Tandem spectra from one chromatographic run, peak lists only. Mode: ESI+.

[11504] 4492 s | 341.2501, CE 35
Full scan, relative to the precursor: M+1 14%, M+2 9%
-----
323.201 / 100
305.297 / 5
247.295 / 5
149.056 / 3
135.107 / 4
-----

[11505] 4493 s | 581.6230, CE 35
-----
563.445 / 100
545.726 / 23
535.597 / 30
524.556 / 31
523.107 / 76
521.378 / 87
491.390 / 41
437.211 / 25
434.996 / 24
423.444 / 27
403.235 / 45
321.264 / 78
309.386 / 27
307.160 / 57
-----

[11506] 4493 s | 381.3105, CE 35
-----
364.318 / 64
363.228 / 48
347.277 / 9
346.256 / 100
329.365 / 22
328.314 / 18
318.333 / 4
311.369 / 8
303.256 / 4
-----

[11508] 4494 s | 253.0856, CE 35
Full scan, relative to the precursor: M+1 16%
-----
238.036 / 18
235.171 / 7
225.042 / 10
211.138 / 3
207.159 / 4
197.134 / 5
195.164 / 3
185.141 / 4
179.115 / 2
167.081 / 2
150.982 / 100
128.969 / 9
102.910 / 3
-----

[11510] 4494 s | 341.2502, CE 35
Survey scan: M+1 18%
-----
323.265 / 100
305.345 / 3
135.060 / 3
121.032 / 3
-----

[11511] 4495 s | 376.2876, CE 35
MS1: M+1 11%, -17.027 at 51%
-----
359.292 / 23
358.219 / 100
334.166 / 8
332.755 / 18
330.130 / 10
327.117 / 9
316.210 / 11
314.970 / 8
302.308 / 9
298.725 / 15
229.212 / 12
210.249 / 8
206.983 / 17
124.951 / 11
-----

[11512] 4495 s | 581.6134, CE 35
-----
564.602 / 36
563.345 / 83
545.392 / 80
537.316 / 54
524.052 / 34
521.343 / 88
480.651 / 49
463.003 / 46
435.318 / 48
405.215 / 37
307.217 / 51
298.671 / 46
279.146 / 100
253.130 / 54
-----

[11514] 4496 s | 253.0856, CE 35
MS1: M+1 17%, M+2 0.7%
-----
238.042 / 13
235.193 / 8
225.061 / 11
217.069 / 4
207.162 / 3
197.127 / 8
184.805 / 2
182.934 / 2
179.002 / 4
151.948 / 5
151.020 / 100
128.981 / 8
103.001 / 3
-----

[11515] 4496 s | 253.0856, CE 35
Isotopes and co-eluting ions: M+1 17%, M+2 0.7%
-----
253.085 / 100
239.073 / 6
238.183 / 5
236.180 / 4
226.282 / 2
212.073 / 1
198.185 / 2
185.124 / 1
169.185 / 1
167.990 / 2
152.005 / 27
150.989 / 41
129.939 / 3
128.942 / 3
-----

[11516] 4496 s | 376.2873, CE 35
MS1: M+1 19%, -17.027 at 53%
-----
359.055 / 60
358.334 / 100
341.359 / 58
340.711 / 48
332.117 / 8
331.390 / 18
330.162 / 9
318.168 / 9
255.292 / 10
249.190 / 13
164.931 / 9
154.966 / 8
153.112 / 9
120.999 / 8
-----

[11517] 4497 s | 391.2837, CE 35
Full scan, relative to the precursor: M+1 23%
-----
382.889 / 6
374.175 / 46
361.949 / 5
354.115 / 6
342.883 / 18
282.187 / 6
280.128 / 12
278.913 / 20
256.972 / 5
221.850 / 5
167.968 / 17
166.934 / 21
149.995 / 34
148.969 / 100
-----

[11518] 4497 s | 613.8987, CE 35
-----
596.194 / 46
595.366 / 100
594.666 / 29
591.174 / 33
555.400 / 46
553.251 / 62
483.253 / 49
425.113 / 55
405.364 / 47
368.218 / 34
367.274 / 37
365.321 / 39
339.167 / 30
294.945 / 42
-----

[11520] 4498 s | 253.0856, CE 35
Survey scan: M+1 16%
-----
239.108 / 18
237.214 / 5
236.112 / 8
226.136 / 8
198.011 / 5
186.175 / 3
180.142 / 3
170.017 / 3
168.080 / 3
166.163 / 4
152.049 / 44
151.066 / 100
130.019 / 8
128.966 / 9
-----

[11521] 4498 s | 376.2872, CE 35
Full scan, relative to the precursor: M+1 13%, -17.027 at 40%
-----
359.049 / 60
358.191 / 100
345.082 / 20
342.194 / 13
341.210 / 61
312.967 / 12
307.037 / 9
295.142 / 11
217.197 / 12
201.080 / 14
182.816 / 19
179.051 / 10
169.174 / 13
141.097 / 19
-----

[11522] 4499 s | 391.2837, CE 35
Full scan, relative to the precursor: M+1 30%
-----
375.214 / 18
374.249 / 16
348.337 / 8
343.092 / 6
342.387 / 6
296.971 / 6
279.963 / 22
279.196 / 8
251.021 / 8
168.082 / 8
167.068 / 28
156.909 / 8
150.042 / 37
148.980 / 100
-----

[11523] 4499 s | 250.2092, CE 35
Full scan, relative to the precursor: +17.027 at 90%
-----
233.108 / 15
232.145 / 42
222.203 / 9
209.177 / 14
204.172 / 14
174.048 / 100
173.185 / 43
161.863 / 11
138.001 / 9
135.981 / 11
123.993 / 6
116.838 / 15
115.845 / 18
100.964 / 12
-----

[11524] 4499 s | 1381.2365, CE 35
-----
1140.584 / 100
-----

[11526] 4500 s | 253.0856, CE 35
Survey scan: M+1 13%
-----
239.111 / 21
238.234 / 9
236.130 / 13
226.157 / 10
225.200 / 10
211.078 / 4
197.105 / 5
186.085 / 3
170.069 / 3
168.104 / 5
152.015 / 61
150.919 / 100
130.134 / 4
129.046 / 9
-----

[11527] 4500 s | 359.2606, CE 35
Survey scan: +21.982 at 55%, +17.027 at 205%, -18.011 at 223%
-----
341.258 / 100
323.349 / 9
321.393 / 5
317.802 / 3
315.299 / 2
313.677 / 3
313.037 / 4
298.275 / 2
296.707 / 3
285.233 / 3
271.187 / 3
265.088 / 3
251.221 / 8
247.122 / 3
-----

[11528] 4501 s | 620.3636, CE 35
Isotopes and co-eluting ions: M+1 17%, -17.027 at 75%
-----
603.127 / 100
602.429 / 9
585.182 / 29
584.096 / 6
567.235 / 6
560.663 / 3
531.205 / 2
428.728 / 3
415.291 / 8
397.438 / 2
384.792 / 3
-----

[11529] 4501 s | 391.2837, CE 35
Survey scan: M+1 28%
-----
375.464 / 10
374.833 / 19
373.915 / 12
363.239 / 4
338.413 / 3
335.028 / 3
279.915 / 17
278.797 / 13
260.298 / 6
168.154 / 7
166.971 / 18
160.988 / 4
150.030 / 42
148.889 / 100
-----

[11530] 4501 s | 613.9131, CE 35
-----
596.078 / 62
595.271 / 100
570.540 / 46
553.777 / 32
552.844 / 55
539.141 / 38
481.238 / 36
468.276 / 52
425.387 / 40
414.458 / 38
381.288 / 39
353.295 / 58
351.263 / 71
274.889 / 32
-----

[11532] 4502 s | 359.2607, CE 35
-----
342.049 / 4
341.195 / 100
323.290 / 16
313.215 / 13
298.770 / 3
297.261 / 3
271.219 / 6
269.216 / 4
255.271 / 4
251.254 / 4
247.258 / 3
197.077 / 2
163.085 / 3
137.153 / 2
-----

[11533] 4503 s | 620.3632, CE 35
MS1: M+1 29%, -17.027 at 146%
-----
603.769 / 2
603.025 / 100
601.954 / 12
587.363 / 4
585.113 / 36
584.416 / 4
567.181 / 21
559.153 / 3
516.150 / 2
505.338 / 3
437.315 / 3
415.307 / 13
397.251 / 3
309.368 / 2
-----

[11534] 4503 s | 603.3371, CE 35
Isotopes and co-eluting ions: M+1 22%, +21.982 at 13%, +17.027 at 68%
-----
585.115 / 100
571.316 / 4
569.356 / 5
568.186 / 8
567.258 / 64
542.719 / 4
517.599 / 5
515.712 / 4
507.284 / 9
415.170 / 38
397.246 / 8
320.794 / 4
294.784 / 4
227.222 / 9
-----

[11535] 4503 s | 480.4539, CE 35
-----
463.166 / 69
462.341 / 100
434.191 / 52
426.761 / 16
421.208 / 29
420.451 / 51
380.666 / 17
366.115 / 17
308.297 / 19
292.290 / 20
276.021 / 30
252.218 / 22
218.110 / 17
139.184 / 18
-----

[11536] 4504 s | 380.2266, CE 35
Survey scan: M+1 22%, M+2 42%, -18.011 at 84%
-----
371.318 / 7
370.692 / 19
363.125 / 23
362.134 / 100
334.021 / 12
330.310 / 10
322.359 / 9
309.242 / 6
250.197 / 21
244.837 / 12
238.229 / 7
191.928 / 6
127.015 / 6
109.078 / 8
-----

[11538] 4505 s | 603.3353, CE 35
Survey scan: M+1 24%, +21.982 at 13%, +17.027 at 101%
-----
586.421 / 5
585.048 / 100
568.140 / 3
567.203 / 79
539.194 / 4
505.450 / 5
473.441 / 7
415.290 / 70
413.398 / 4
397.187 / 11
285.060 / 3
283.236 / 6
227.093 / 4
196.121 / 3
-----

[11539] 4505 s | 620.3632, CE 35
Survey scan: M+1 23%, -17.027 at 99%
-----
603.146 / 100
602.486 / 31
585.266 / 23
584.633 / 29
567.319 / 14
560.695 / 2
520.131 / 3
448.477 / 3
430.726 / 2
415.291 / 11
287.339 / 3
238.921 / 2
226.985 / 2
-----

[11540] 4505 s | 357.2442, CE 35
-----
343.178 / 3
342.063 / 4
341.208 / 100
323.232 / 13
318.002 / 7
316.860 / 3
315.256 / 6
312.932 / 9
310.284 / 3
265.263 / 8
255.255 / 5
251.267 / 16
183.122 / 3
123.063 / 7
-----

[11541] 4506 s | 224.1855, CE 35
-----
208.090 / 8
207.082 / 57
206.155 / 4
200.836 / 6
182.840 / 100
-----

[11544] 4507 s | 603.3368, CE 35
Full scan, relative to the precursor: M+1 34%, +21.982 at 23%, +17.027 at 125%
-----
585.827 / 4
585.133 / 100
567.275 / 87
556.600 / 4
529.476 / 3
461.441 / 3
415.329 / 31
397.347 / 11
381.329 / 5
227.237 / 5
-----

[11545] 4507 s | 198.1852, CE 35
-----
180.192 / 24
127.940 / 31
125.099 / 26
120.997 / 69
114.085 / 26
111.028 / 32
107.052 / 72
100.042 / 35
96.962 / 100
95.026 / 51
93.013 / 36
81.023 / 58
78.919 / 28
68.892 / 37
-----

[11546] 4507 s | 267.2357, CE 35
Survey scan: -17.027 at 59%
-----
251.981 / 9
251.008 / 15
249.094 / 100
231.192 / 18
225.085 / 15
221.126 / 20
219.080 / 11
209.043 / 37
207.181 / 10
169.071 / 24
125.130 / 13
122.939 / 20
109.027 / 12
96.888 / 10
-----

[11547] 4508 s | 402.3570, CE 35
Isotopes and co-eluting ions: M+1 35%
-----
283.284 / 100
-----

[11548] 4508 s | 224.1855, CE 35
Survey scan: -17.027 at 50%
-----
208.085 / 6
207.086 / 62
206.238 / 9
200.922 / 5
182.852 / 100
179.966 / 2
-----

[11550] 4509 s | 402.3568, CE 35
-----
283.248 / 100
-----

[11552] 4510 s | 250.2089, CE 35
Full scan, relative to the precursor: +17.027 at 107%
-----
232.955 / 5
232.091 / 61
222.052 / 16
204.095 / 23
189.930 / 5
179.956 / 6
176.213 / 9
174.025 / 100
172.877 / 27
164.802 / 4
162.022 / 11
115.929 / 31
114.885 / 13
100.997 / 5
-----

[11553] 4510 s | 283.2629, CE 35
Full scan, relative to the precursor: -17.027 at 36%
-----
267.104 / 14
265.156 / 100
247.267 / 38
191.116 / 6
169.063 / 6
150.980 / 10
149.044 / 14
135.062 / 16
123.002 / 9
120.998 / 12
108.992 / 9
106.994 / 7
96.934 / 6
95.106 / 18
-----

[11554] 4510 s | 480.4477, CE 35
-----
463.188 / 26
462.302 / 100
449.512 / 27
438.800 / 16
421.400 / 28
417.484 / 12
415.001 / 13
399.252 / 13
386.784 / 13
366.363 / 12
357.158 / 34
289.274 / 11
276.061 / 13
253.171 / 30
-----

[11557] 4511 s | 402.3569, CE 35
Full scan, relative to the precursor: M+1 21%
-----
283.248 / 100
-----

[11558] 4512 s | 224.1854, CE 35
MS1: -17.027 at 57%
-----
208.041 / 10
207.003 / 51
200.889 / 6
182.847 / 100
-----

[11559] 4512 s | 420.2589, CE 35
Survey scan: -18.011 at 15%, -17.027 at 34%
-----
403.033 / 100
402.008 / 45
392.351 / 7
389.230 / 9
385.130 / 24
373.728 / 14
371.082 / 12
360.263 / 14
348.123 / 8
346.181 / 28
343.184 / 11
333.241 / 9
305.305 / 7
168.971 / 9
-----

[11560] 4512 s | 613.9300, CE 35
-----
595.898 / 100
594.450 / 40
579.365 / 43
553.299 / 46
539.396 / 47
530.404 / 39
525.461 / 62
497.224 / 41
481.564 / 85
467.312 / 43
405.210 / 42
382.734 / 38
369.288 / 63
307.204 / 70
-----

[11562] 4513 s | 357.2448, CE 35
-----
339.249 / 100
329.107 / 2
325.320 / 4
321.112 / 5
263.181 / 5
245.137 / 10
209.165 / 3
196.771 / 4
-----

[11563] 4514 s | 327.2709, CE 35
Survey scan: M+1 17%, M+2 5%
-----
312.238 / 11
311.209 / 100
309.300 / 5
298.213 / 5
297.254 / 13
287.770 / 5
283.128 / 4
267.088 / 6
255.118 / 18
253.041 / 36
251.024 / 14
249.284 / 7
229.164 / 5
182.999 / 6
-----

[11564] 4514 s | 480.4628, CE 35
-----
463.402 / 27
462.269 / 100
448.409 / 11
445.288 / 26
434.066 / 20
428.791 / 10
423.414 / 10
422.203 / 9
408.345 / 12
322.981 / 10
318.159 / 9
289.191 / 11
280.110 / 20
179.175 / 9
-----

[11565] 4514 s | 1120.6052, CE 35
-----
1104.642 / 50
1080.129 / 100
1078.190 / 18
931.200 / 25
918.970 / 31
-----

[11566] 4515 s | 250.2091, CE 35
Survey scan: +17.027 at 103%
-----
232.042 / 69
221.856 / 9
208.874 / 11
204.209 / 31
194.029 / 15
175.909 / 22
174.049 / 100
173.061 / 37
166.203 / 8
164.987 / 8
152.158 / 8
117.938 / 20
117.016 / 10
100.975 / 9
-----

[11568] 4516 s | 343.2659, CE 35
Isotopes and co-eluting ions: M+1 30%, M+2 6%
-----
325.189 / 100
307.317 / 3
-----

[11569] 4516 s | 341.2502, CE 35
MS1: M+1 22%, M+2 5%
-----
323.211 / 100
305.261 / 3
299.162 / 3
247.224 / 6
245.205 / 2
149.099 / 3
135.012 / 4
121.017 / 4
109.092 / 2
-----

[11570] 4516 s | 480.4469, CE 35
-----
463.358 / 24
462.300 / 100
458.922 / 13
451.516 / 18
444.430 / 13
431.089 / 30
424.399 / 16
422.478 / 26
420.027 / 13
413.441 / 13
395.236 / 14
393.379 / 13
353.135 / 26
338.174 / 18
-----

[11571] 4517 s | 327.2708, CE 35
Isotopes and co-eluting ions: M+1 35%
-----
312.070 / 9
311.153 / 100
297.309 / 12
294.160 / 5
293.091 / 5
287.700 / 5
283.077 / 9
255.075 / 17
252.922 / 35
250.812 / 18
239.186 / 4
197.050 / 4
183.050 / 5
177.052 / 6
-----

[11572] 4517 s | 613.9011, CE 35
-----
596.922 / 100
595.153 / 70
553.340 / 44
542.905 / 57
538.484 / 37
526.138 / 49
483.359 / 56
469.136 / 55
455.251 / 74
450.458 / 40
327.262 / 46
323.060 / 37
309.124 / 35
181.132 / 46
-----

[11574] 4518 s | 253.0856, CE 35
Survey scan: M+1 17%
-----
239.196 / 3
238.161 / 17
235.234 / 5
225.173 / 9
217.082 / 3
207.010 / 2
197.045 / 5
185.117 / 3
179.066 / 3
169.022 / 3
167.134 / 2
151.980 / 4
151.022 / 100
129.014 / 10
-----

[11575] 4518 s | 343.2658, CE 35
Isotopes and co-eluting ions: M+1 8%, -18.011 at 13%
-----
325.207 / 100
-----

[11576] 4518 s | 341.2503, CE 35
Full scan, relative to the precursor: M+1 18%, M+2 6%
-----
323.193 / 100
305.261 / 4
247.251 / 6
161.046 / 2
148.997 / 2
147.042 / 3
135.034 / 4
121.048 / 4
109.098 / 2
-----

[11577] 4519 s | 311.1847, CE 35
-----
293.123 / 100
275.306 / 4
255.018 / 33
253.001 / 4
251.187 / 2
237.130 / 24
181.043 / 2
122.980 / 2
-----

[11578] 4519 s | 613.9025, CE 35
-----
596.628 / 60
568.361 / 50
567.607 / 58
554.167 / 46
526.484 / 90
483.173 / 62
472.021 / 68
369.237 / 56
339.058 / 58
327.146 / 55
323.019 / 100
298.078 / 47
265.304 / 57
227.024 / 48
-----

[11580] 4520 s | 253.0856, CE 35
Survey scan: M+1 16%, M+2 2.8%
-----
238.097 / 16
235.243 / 5
225.265 / 9
217.028 / 3
196.992 / 6
185.080 / 3
182.983 / 3
169.028 / 2
166.911 / 4
151.945 / 4
151.032 / 100
128.915 / 14
122.944 / 2
103.039 / 5
-----

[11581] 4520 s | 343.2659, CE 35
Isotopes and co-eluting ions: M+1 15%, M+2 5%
-----
325.296 / 100
307.292 / 4
-----

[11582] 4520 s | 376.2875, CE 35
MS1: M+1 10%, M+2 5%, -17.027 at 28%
-----
366.892 / 12
359.279 / 19
348.034 / 13
344.389 / 18
341.213 / 100
335.224 / 15
330.319 / 16
298.914 / 20
292.982 / 12
227.128 / 13
168.955 / 24
162.069 / 15
138.150 / 23
114.936 / 14
-----

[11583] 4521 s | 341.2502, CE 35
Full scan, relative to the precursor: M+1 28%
-----
323.182 / 100
305.308 / 2
247.204 / 5
135.071 / 3
121.038 / 3
-----

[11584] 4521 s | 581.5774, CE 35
-----
563.307 / 100
534.977 / 30
521.422 / 37
492.966 / 13
463.264 / 16
451.142 / 13
423.359 / 33
409.460 / 16
339.362 / 15
337.408 / 24
335.054 / 14
321.362 / 17
309.208 / 22
296.678 / 13
-----

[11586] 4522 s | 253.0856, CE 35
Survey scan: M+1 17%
-----
239.034 / 3
238.004 / 15
235.084 / 11
225.201 / 12
217.214 / 3
207.021 / 2
197.085 / 4
195.087 / 3
185.147 / 4
169.142 / 2
167.080 / 3
152.027 / 3
150.937 / 100
129.000 / 9
-----

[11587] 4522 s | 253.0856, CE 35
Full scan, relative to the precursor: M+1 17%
-----
239.069 / 19
236.047 / 19
226.078 / 7
225.080 / 5
218.043 / 6
211.059 / 6
196.863 / 6
185.930 / 5
168.055 / 6
152.014 / 63
150.965 / 100
129.864 / 6
128.884 / 8
123.982 / 5
-----

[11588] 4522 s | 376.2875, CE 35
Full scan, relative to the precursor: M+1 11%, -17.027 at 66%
-----
359.167 / 60
358.323 / 100
341.293 / 25
340.650 / 50
330.190 / 10
323.162 / 9
319.238 / 8
313.294 / 13
285.202 / 9
276.207 / 9
270.900 / 25
269.244 / 10
227.138 / 9
225.182 / 13
-----

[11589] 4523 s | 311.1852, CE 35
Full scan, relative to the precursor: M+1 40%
-----
292.976 / 100
275.198 / 6
265.218 / 2
255.011 / 37
252.992 / 5
237.051 / 28
-----

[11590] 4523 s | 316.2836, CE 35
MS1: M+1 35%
-----
299.026 / 20
298.171 / 100
285.073 / 4
281.029 / 5
280.225 / 22
255.131 / 3
-----

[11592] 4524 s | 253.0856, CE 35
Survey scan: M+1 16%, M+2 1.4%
-----
239.127 / 14
238.158 / 12
237.281 / 6
236.152 / 10
235.222 / 5
226.135 / 11
225.197 / 7
212.082 / 4
186.238 / 4
154.000 / 6
151.936 / 51
151.018 / 100
129.971 / 9
128.961 / 10
-----

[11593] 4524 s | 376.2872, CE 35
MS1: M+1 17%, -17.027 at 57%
-----
360.741 / 17
359.158 / 91
358.224 / 100
341.005 / 77
330.283 / 26
327.198 / 27
313.186 / 18
302.248 / 18
287.058 / 16
255.106 / 37
250.132 / 19
210.997 / 18
138.851 / 34
125.022 / 21
-----

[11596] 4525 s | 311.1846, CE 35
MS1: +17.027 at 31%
-----
293.135 / 100
275.282 / 3
255.029 / 39
253.121 / 3
251.192 / 2
237.077 / 27
-----

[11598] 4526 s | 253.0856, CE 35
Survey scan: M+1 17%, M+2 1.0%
-----
239.090 / 20
238.010 / 12
237.162 / 7
236.192 / 8
226.172 / 15
225.162 / 7
198.038 / 5
197.049 / 7
184.938 / 5
180.203 / 6
151.978 / 60
150.950 / 100
130.035 / 12
129.005 / 10
-----

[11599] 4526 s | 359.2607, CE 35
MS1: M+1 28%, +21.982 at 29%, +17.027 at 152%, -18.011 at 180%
-----
342.101 / 5
341.137 / 100
315.202 / 3
313.315 / 5
294.310 / 3
285.233 / 4
265.180 / 5
251.225 / 6
233.225 / 2
211.129 / 3
195.119 / 3
190.891 / 5
166.963 / 3
122.946 / 4
-----

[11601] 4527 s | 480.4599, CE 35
-----
463.221 / 99
462.112 / 100
456.224 / 20
445.095 / 14
436.767 / 24
433.887 / 33
422.344 / 16
419.829 / 16
392.418 / 50
386.314 / 12
385.238 / 13
379.290 / 12
295.310 / 13
279.332 / 12
-----

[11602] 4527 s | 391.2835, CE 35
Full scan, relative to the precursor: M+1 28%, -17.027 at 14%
-----
375.984 / 7
375.068 / 20
374.333 / 33
373.181 / 6
356.958 / 6
351.141 / 5
343.126 / 10
330.348 / 5
280.073 / 26
279.334 / 13
259.835 / 11
166.988 / 13
149.994 / 50
148.982 / 100
-----

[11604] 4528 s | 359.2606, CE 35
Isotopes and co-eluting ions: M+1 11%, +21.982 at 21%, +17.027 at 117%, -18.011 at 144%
-----
342.207 / 8
341.153 / 100
339.201 / 2
313.151 / 11
301.031 / 5
295.888 / 5
283.326 / 3
278.150 / 2
271.213 / 4
251.258 / 9
234.902 / 5
229.052 / 2
-----

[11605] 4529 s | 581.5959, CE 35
-----
563.298 / 100
546.178 / 23
534.928 / 24
523.333 / 38
521.298 / 97
493.217 / 33
421.300 / 21
377.247 / 28
365.295 / 38
359.724 / 21
351.301 / 31
335.407 / 58
309.279 / 23
307.115 / 35
-----

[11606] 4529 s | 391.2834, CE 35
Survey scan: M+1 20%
-----
375.028 / 22
374.224 / 21
357.214 / 6
343.203 / 5
336.064 / 5
280.074 / 41
279.193 / 44
261.177 / 12
239.059 / 4
188.229 / 4
167.903 / 6
166.896 / 21
150.049 / 58
148.994 / 100
-----

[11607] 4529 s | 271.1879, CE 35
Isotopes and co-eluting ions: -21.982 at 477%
-----
254.203 / 5
253.195 / 100
243.166 / 5
235.163 / 8
225.066 / 14
187.038 / 5
175.163 / 4
170.948 / 5
158.961 / 4
156.990 / 11
147.016 / 5
143.109 / 4
128.890 / 4
76.990 / 6
-----

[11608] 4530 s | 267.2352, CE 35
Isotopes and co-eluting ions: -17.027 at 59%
-----
251.907 / 11
251.036 / 14
249.206 / 100
239.117 / 16
231.225 / 26
221.121 / 20
211.065 / 15
209.066 / 23
181.052 / 7
169.028 / 40
149.104 / 9
122.946 / 27
109.121 / 16
97.067 / 7
-----

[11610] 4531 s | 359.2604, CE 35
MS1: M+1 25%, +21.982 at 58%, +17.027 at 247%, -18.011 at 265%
-----
341.995 / 4
341.165 / 100
328.833 / 3
323.223 / 7
315.082 / 4
313.270 / 3
310.142 / 3
270.764 / 4
265.249 / 4
238.157 / 3
226.956 / 3
211.133 / 3
135.121 / 4
123.016 / 4
-----

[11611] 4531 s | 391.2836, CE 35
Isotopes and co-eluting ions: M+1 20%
-----
375.338 / 33
374.710 / 18
374.086 / 78
357.172 / 16
331.967 / 16
313.179 / 8
279.952 / 62
278.815 / 14
196.768 / 9
168.006 / 12
166.897 / 29
150.048 / 54
149.047 / 100
123.079 / 8
-----

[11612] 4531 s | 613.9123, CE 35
-----
596.666 / 48
595.267 / 100
593.339 / 78
560.835 / 32
554.482 / 57
553.227 / 33
539.292 / 69
465.069 / 36
441.391 / 43
377.226 / 46
365.056 / 41
353.165 / 42
350.321 / 44
309.180 / 39
-----

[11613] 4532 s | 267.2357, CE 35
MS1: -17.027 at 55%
-----
251.031 / 13
249.186 / 100
239.256 / 7
231.044 / 8
225.090 / 8
221.010 / 6
209.147 / 14
207.144 / 11
193.010 / 12
169.059 / 10
149.039 / 8
136.930 / 8
123.152 / 11
97.032 / 6
-----

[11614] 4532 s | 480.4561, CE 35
-----
471.216 / 20
463.323 / 33
462.230 / 100
444.883 / 22
443.998 / 38
435.230 / 22
423.331 / 39
422.327 / 22
420.076 / 42
417.136 / 20
402.162 / 21
386.960 / 34
317.712 / 32
155.889 / 40
-----

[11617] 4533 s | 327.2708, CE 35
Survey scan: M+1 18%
-----
312.139 / 7
311.311 / 100
297.272 / 15
283.105 / 7
255.133 / 17
252.946 / 36
250.979 / 26
197.062 / 8
189.093 / 6
182.957 / 8
180.997 / 6
175.074 / 12
137.056 / 8
122.901 / 6
-----

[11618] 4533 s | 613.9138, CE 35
-----
596.213 / 67
595.372 / 84
577.506 / 34
573.439 / 28
553.461 / 100
527.055 / 40
525.514 / 36
481.335 / 27
438.126 / 43
426.325 / 33
424.699 / 27
337.180 / 27
324.867 / 56
261.045 / 37
-----

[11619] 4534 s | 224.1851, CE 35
-----
208.038 / 7
207.013 / 55
200.900 / 4
182.912 / 100
-----

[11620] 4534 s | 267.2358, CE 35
-----
257.796 / 8
251.061 / 18
249.129 / 100
239.093 / 21
225.075 / 9
221.104 / 18
211.233 / 7
209.094 / 24
207.074 / 17
169.078 / 18
161.181 / 10
123.008 / 24
108.984 / 8
82.967 / 7
-----

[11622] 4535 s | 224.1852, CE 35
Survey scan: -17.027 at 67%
-----
208.093 / 6
207.062 / 50
206.203 / 5
200.869 / 6
182.923 / 100
-----

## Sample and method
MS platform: LTQ-FT (Thermo Fisher Scientific)
Run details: blank injection
Study: LC-MS analysis of parsley
